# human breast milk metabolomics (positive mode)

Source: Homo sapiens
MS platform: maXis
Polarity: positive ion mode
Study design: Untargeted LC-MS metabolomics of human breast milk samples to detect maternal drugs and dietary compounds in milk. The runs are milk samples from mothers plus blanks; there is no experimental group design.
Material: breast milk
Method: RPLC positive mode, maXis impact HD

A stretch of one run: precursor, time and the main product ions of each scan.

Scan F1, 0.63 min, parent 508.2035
91.040, 1982;
120.081, 10000;
121.084, 1395;
131.048, 1219;
145.049, 1571;
150.055, 1146;
166.086, 8647;
167.089, 1175;
261.030, 1909;
365.107, 3848

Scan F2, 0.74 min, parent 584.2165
97.027, 946;
274.025, 1266;
311.957, 1005;
342.963, 1033;
349.227, 946;
365.106, 10000;
366.108, 2111;
411.910, 1005;
413.942, 1033;
522.836, 990

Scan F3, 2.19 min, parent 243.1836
81.068, 1086;
83.090, 550;
84.081, 967;
95.085, 1086;
102.091, 10000;
103.095, 1794;
121.105, 589;
123.117, 4087;
124.128, 775;
128.106, 1284

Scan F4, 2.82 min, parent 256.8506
84.079, 3896;
99.044, 2369;
101.025, 3179;
101.049, 1346;
102.091, 10000;
121.034, 1257;
123.119, 3196;
128.124, 1274;
145.048, 3770;
202.107, 3411

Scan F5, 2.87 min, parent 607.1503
110.096, 559;
146.071, 465;
226.024, 842;
300.968, 451;
301.073, 10000;
302.075, 3235;
303.068, 694;
329.063, 1583;
329.152, 701;
330.069, 789

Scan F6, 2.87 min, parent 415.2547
124.084, 1918;
131.001, 1620;
131.079, 1122;
140.068, 1307;
159.115, 1236;
169.095, 1136;
183.148, 10000;
184.153, 1875;
211.146, 1890;
330.995, 1023

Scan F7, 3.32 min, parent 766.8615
102.057, 3159;
183.150, 10000;
184.154, 3467;
211.142, 6650;
296.127, 3892;
339.691, 3442;
340.183, 4387;
404.204, 5308;
512.289, 9058;
513.284, 4763

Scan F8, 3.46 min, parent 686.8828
119.082, 6162;
183.150, 7041;
195.077, 4211;
202.119, 2361;
211.146, 6353;
230.113, 10000;
252.110, 2976;
282.181, 4204;
365.206, 4128;
572.327, 2615

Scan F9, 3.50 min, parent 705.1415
84.043, 859;
102.058, 846;
116.073, 879;
183.152, 1987;
229.156, 10000;
230.161, 1849;
625.875, 892;
644.015, 1062;
692.389, 741;
693.058, 820

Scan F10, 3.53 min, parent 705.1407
84.045, 1354;
112.087, 1448;
129.102, 1394;
157.107, 1421;
183.153, 2314;
209.091, 1259;
229.155, 10000;
230.158, 1692;
373.387, 1232;
518.907, 1218

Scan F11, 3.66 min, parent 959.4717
143.117, 560;
171.113, 830;
183.149, 3271;
187.144, 609;
189.124, 934;
211.144, 3235;
286.176, 10000;
287.180, 2203;
385.242, 786;
858.909, 661

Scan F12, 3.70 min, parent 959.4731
183.150, 3611;
189.126, 1841;
284.224, 1221;
286.176, 10000;
287.181, 2301;
385.246, 1947;
685.840, 1256;
750.973, 1292;
776.334, 1433;
858.402, 1398
